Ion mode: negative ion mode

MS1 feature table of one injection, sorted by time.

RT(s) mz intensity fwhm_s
627 164.840 1.1e1 5
627 101.931 7.7e0 9
627 199.804 1.1e1 10
627 168.843 1.1e1 5
627 150.913 5.7e0 4
628 129.870 1.1e1 3
628 187.980 7.1e0 5
628 172.830 1.1e1 11
629 125.876 3.8e1 16
629 160.845 2.2e1 12
629 143.869 7.1e0 6
629 157.867 6.8e0 3
630 145.933 1.0e1 4
630 123.900 6.1e0 3
630 114.938 1.3e1 19
630 183.014 1.3e1 4
630 721.355 7.1e0 4
631 137.010 3.2e1 27
631 122.894 5.9e0 4
631 418.983 1.6e1 8
631 722.368 7.1e0 5
632 144.923 1.1e1 10
633 118.936 8.0e0 6
633 157.867 7.1e0 3
633 311.168 5.1e0 4
634 141.874 1.4e1 3
634 170.834 1.3e1 7
634 183.854 3.0e0 4
635 173.869 1.5e1 2
635 405.271 2.0e1 5
636 675.368 2.4e1 7
636 162.840 2.2e1 10
636 125.929 1.7e1 13
637 118.931 1.3e1 5
637 197.808 2.4e1 10
637 164.840 1.1e1 5
638 168.839 1.2e1 4
638 265.157 1.1e1 5
638 143.868 1.1e1 2
638 174.859 9.1e0 5
638 113.925 5.1e0 9
639 179.845 1.2e1 4
639 172.867 1.1e1 4
639 162.979 1.5e1 8
639 118.990 8.1e0 7
640 174.824 8.1e0 5
641 101.930 1.3e1 6
641 122.899 1.0e1 3
641 117.929 3.6e1 12
642 272.799 8.1e0 5
642 164.846 1.1e1 6
642 621.408 3.0e0 4
643 134.895 3.3e1 12
643 197.810 3.1e1 12
643 200.861 8.1e0 6
643 157.874 8.1e0 3
643 119.000 4.1e0 6
644 173.872 1.0e1 5
644 178.981 9.1e0 7
644 170.870 3.0e0 4
645 136.894 1.2e1 3
645 205.904 3.0e0 4
646 161.860 8.8e0 6
646 339.202 8.1e0 12
646 218.983 3.0e0 4
647 173.877 9.9e0 4
647 252.836 4.1e0 4
647 182.871 7.1e0 4
648 101.942 6.7e0 5
649 159.859 1.1e1 5
649 178.973 9.8e0 3
649 151.877 8.1e0 12
649 123.901 5.1e0 4
649 831.446 3.0e0 4
649 168.835 1.3e1 6
649 199.856 9.7e0 5
650 144.919 1.5e1 7
650 162.985 1.4e1 14
650 134.987 1.0e1 3
650 187.977 8.1e0 4
650 170.833 1.8e1 8
650 418.973 1.3e1 6
650 216.858 7.7e0 8
650 190.932 7.1e0 6
650 118.017 4.1e0 4
651 127.867 1.5e1 5
651 405.269 1.9e1 4
651 103.920 1.0e1 6
651 177.844 6.1e0 3
652 159.867 1.1e1 6
652 112.985 8.1e0 7
652 217.854 7.1e0 5
652 174.824 6.0e0 5
652 145.931 1.3e1 4
652 136.868 5.1e0 6
653 151.883 7.3e0 5
654 100.929 2.1e1 5
654 172.833 1.3e1 6
654 162.991 9.1e0 4
654 217.861 6.6e0 5
654 164.838 1.1e1 5
654 136.898 1.0e1 4
655 163.868 1.0e1 4
655 118.991 9.9e0 7
655 272.792 9.1e0 3
656 100.933 3.4e1 44
656 183.015 1.1e1 9
656 134.894 2.6e1 3
656 114.938 1.5e1 6
656 379.225 7.1e0 3
657 102.949 2.4e1 15
657 129.877 5.5e0 5
657 146.939 1.4e1 11
657 135.902 9.8e0 4
658 122.899 7.1e0 5
658 144.925 9.1e0 5
658 188.853 6.1e0 3
659 117.927 2.7e1 9
659 265.148 1.7e1 7
659 163.863 1.1e1 8
659 137.010 3.8e1 29
660 141.870 1.4e1 9
660 183.018 1.2e1 7
660 339.198 1.1e1 3
661 134.898 2.5e1 11
661 103.919 8.9e0 4
661 135.897 4.1e0 3
662 127.873 2.5e1 11
662 114.934 1.6e1 3
662 136.901 1.5e1 3
662 379.224 8.1e0 4
663 134.987 9.1e0 6
663 164.840 9.4e0 4
664 187.975 5.1e0 5
664 157.865 5.1e0 12
665 127.868 1.8e1 5
665 102.943 1.8e1 2
665 256.098 4.1e0 4
666 125.927 1.7e1 7
666 143.865 8.1e0 6
666 146.936 1.5e1 4
666 216.858 1.2e1 5
666 162.978 8.1e0 4
666 113.924 5.1e0 5
667 172.825 7.8e0 4
667 123.902 7.1e0 5
667 176.838 6.1e0 6
668 161.861 1.4e1 5
668 183.017 1.2e1 8
668 179.845 7.1e0 3
669 199.806 1.6e1 5
669 114.940 1.3e1 8
669 210.948 6.1e0 5
670 339.208 1.0e1 9
670 134.893 2.8e1 6
670 206.976 1.1e1 4
670 101.935 9.0e0 4
670 129.876 5.5e0 6
670 120.906 3.0e0 3
671 163.863 1.0e1 3
671 141.871 1.3e1 6
671 173.873 1.3e1 6
671 217.861 6.1e0 5
671 122.900 5.1e0 4
671 157.865 5.1e0 12
672 136.895 1.6e1 4
672 184.864 6.1e0 4
672 162.843 2.3e1 7
672 153.869 5.2e0 6
673 101.947 1.1e1 4
673 160.844 2.6e1 22
673 102.949 2.3e1 10
674 205.845 1.1e1 7
675 145.926 9.1e0 4
675 144.923 1.2e1 9
675 207.838 1.2e1 7
676 134.892 2.2e1 4
676 122.895 5.1e0 4
677 161.862 1.2e1 4
677 101.938 7.2e0 3
677 164.834 1.3e1 6
678 103.921 1.4e1 4
678 183.019 1.3e1 4
678 200.856 1.0e1 5
678 159.865 9.1e0 5
678 216.854 1.0e1 3
679 339.200 1.1e1 4
679 188.846 1.0e1 2
679 123.905 8.1e0 4
680 162.981 1.6e1 6
681 197.812 3.2e1 5
681 141.872 1.4e1 3
681 505.252 1.0e1 3
681 187.978 7.1e0 3
682 134.988 1.1e1 8
682 176.828 5.8e0 4
682 311.171 9.8e0 4
683 170.830 1.7e1 3
683 151.881 7.8e0 3
683 190.904 4.1e0 4
684 199.812 1.7e1 4
684 164.838 1.2e1 3
684 163.862 1.0e1 3
685 297.160 2.1e1 8
685 118.996 1.0e1 9
686 125.932 1.1e1 3
686 206.977 1.5e1 5
686 134.985 1.1e1 3
686 168.835 1.1e1 6
686 379.211 5.1e0 5
686 180.889 5.1e0 3
688 170.838 1.9e1 5
688 199.813 1.4e1 2
688 146.936 1.1e1 9
689 200.858 5.1e0 5
689 114.938 1.4e1 5
690 102.947 2.0e1 3
690 174.832 1.2e1 7
690 141.869 9.1e0 4
690 103.917 9.1e0 9
691 103.922 8.1e0 12
691 100.933 3.3e1 22
691 134.896 3.0e1 24
691 405.273 2.1e1 7
691 173.872 1.3e1 5
691 183.021 9.1e0 4
691 197.863 8.1e0 5
691 187.982 6.1e0 5
692 297.155 2.6e1 8
692 206.973 1.6e1 5
692 180.859 8.1e0 6
692 134.989 9.1e0 3
692 200.858 5.1e0 5
693 102.950 2.4e1 3
693 178.977 9.1e0 13
693 187.979 7.1e0 3
694 160.842 2.3e1 8
694 162.987 7.7e0 4
694 179.840 8.1e0 2
694 157.864 7.4e0 4
695 162.841 2.8e1 19
695 127.874 1.9e1 9
695 118.927 1.4e1 6
695 123.901 1.0e1 2
695 180.865 5.1e0 5
696 160.844 2.4e1 8
696 100.933 3.9e1 32
696 159.868 1.5e1 5
696 178.977 9.1e0 13
697 164.840 9.1e0 5
697 112.987 9.1e0 10
697 176.835 9.1e0 4
698 162.981 1.1e1 3
698 118.992 6.1e0 5
698 205.845 1.1e1 7
698 311.173 1.0e1 5
699 405.269 2.6e1 8
699 200.860 8.1e0 7
699 218.854 3.0e0 6
700 197.810 3.1e1 15
700 153.873 8.5e0 5
700 158.862 5.1e0 5
700 134.894 2.6e1 7
701 118.996 6.1e0 3
701 119.911 2.3e0 5
701 126.930 6.1e0 7
702 164.837 9.1e0 6
702 195.814 2.5e1 5
702 125.871 2.5e1 5
702 102.949 2.0e1 6
703 136.904 1.2e1 2
703 145.930 9.1e0 4
703 168.840 1.2e1 17
703 189.864 5.1e0 5
704 125.929 1.7e1 19
704 146.934 9.1e0 5
705 127.873 2.0e1 4
705 199.857 1.9e1 3
705 141.870 1.1e1 6
705 160.846 1.9e1 4
705 159.874 1.2e1 6
705 215.863 5.1e0 3
706 117.928 3.2e1 35
706 134.990 1.1e1 4
706 505.260 1.0e1 4
706 199.794 1.0e1 3
707 195.809 2.4e1 4
707 161.863 1.8e1 4
707 311.175 1.0e1 5
707 170.834 2.1e1 6
707 200.853 1.1e1 6
707 118.993 8.1e0 4
708 153.872 9.1e0 5
710 114.933 1.4e1 11
710 103.919 8.1e0 8
710 207.834 8.1e0 3
711 136.897 1.3e1 6
712 485.281 1.6e1 4
712 151.879 5.1e0 3
712 197.813 3.2e1 5
712 199.855 1.7e1 4
713 113.923 7.1e0 9
714 405.264 2.1e1 5
714 297.152 1.1e1 7
714 153.871 8.1e0 7
715 161.871 1.6e1 4
715 486.295 6.8e0 3
715 157.868 6.1e0 6
715 102.948 2.7e1 10
715 118.990 7.1e0 6
715 128.930 5.4e0 3
716 197.809 3.3e1 6
716 172.831 1.7e1 5
716 134.991 8.2e0 4
716 199.805 1.7e1 6
716 127.872 1.7e1 7
716 122.895 5.1e0 4
717 160.846 2.3e1 4
717 485.302 1.3e1 4
717 146.935 6.1e0 3
717 125.928 1.3e1 4
717 174.868 7.4e0 5
718 137.009 3.0e1 8
718 172.836 1.6e1 4
718 118.997 9.1e0 10
718 135.897 5.1e0 11
719 141.873 1.3e1 4
719 145.924 6.1e0 3
719 381.243 5.1e0 5
720 103.923 9.1e0 7
720 160.841 2.0e1 7
720 155.877 5.1e0 5
720 713.209 3.9e0 5
722 114.940 1.1e1 4
722 170.833 2.0e1 4
722 145.932 1.0e1 3
722 178.975 7.1e0 6
722 344.853 6.1e0 5
723 100.931 3.6e1 11
723 134.897 3.3e1 16
723 168.842 1.4e1 3
723 118.993 8.1e0 6
723 125.875 2.7e1 23
723 112.986 8.5e0 8
724 170.838 2.6e1 5
724 136.893 1.3e1 8
724 174.828 7.4e0 5
724 146.942 7.3e0 4
724 311.170 1.7e1 4
725 197.813 2.7e1 6
725 151.878 5.1e0 5
726 168.833 1.3e1 5
726 172.869 1.1e1 5
726 137.011 2.8e1 4
726 159.868 1.2e1 7
727 216.854 1.4e1 4
727 114.935 1.3e1 10
729 117.928 2.9e1 8
729 168.839 1.8e1 12
729 103.924 6.1e0 3
729 208.828 1.4e1 3
729 162.980 1.2e1 8
729 183.016 1.2e1 5
730 174.827 1.2e1 7
730 178.979 1.0e1 9
730 188.856 8.1e0 5
730 162.840 2.2e1 14
730 113.925 8.1e0 4
731 170.832 2.3e1 5
731 207.836 9.0e0 3
731 125.928 1.9e1 10
732 100.935 2.4e1 4
733 197.810 2.6e1 13
733 216.851 9.1e0 4
733 189.848 4.1e0 4
734 102.946 2.2e1 7
734 153.873 1.1e1 4
734 272.786 9.1e0 5
734 135.903 7.1e0 7
734 168.990 6.1e0 6
734 209.835 5.1e0 4
734 117.933 2.3e1 5
734 103.925 9.1e0 3
735 117.926 2.6e1 7
735 113.929 8.1e0 7
736 265.153 1.3e1 3
737 134.892 3.3e1 3
738 127.871 1.5e1 3
738 144.927 1.2e1 4
738 445.233 1.1e1 7
738 313.096 4.1e0 4
739 117.928 3.9e1 24
739 153.875 9.1e0 5
739 126.881 4.1e0 4
739 170.837 3.1e1 8
739 134.896 2.9e1 17
739 199.803 1.4e1 4
740 125.873 2.0e1 4
740 189.865 9.1e0 3
740 141.867 7.1e0 6
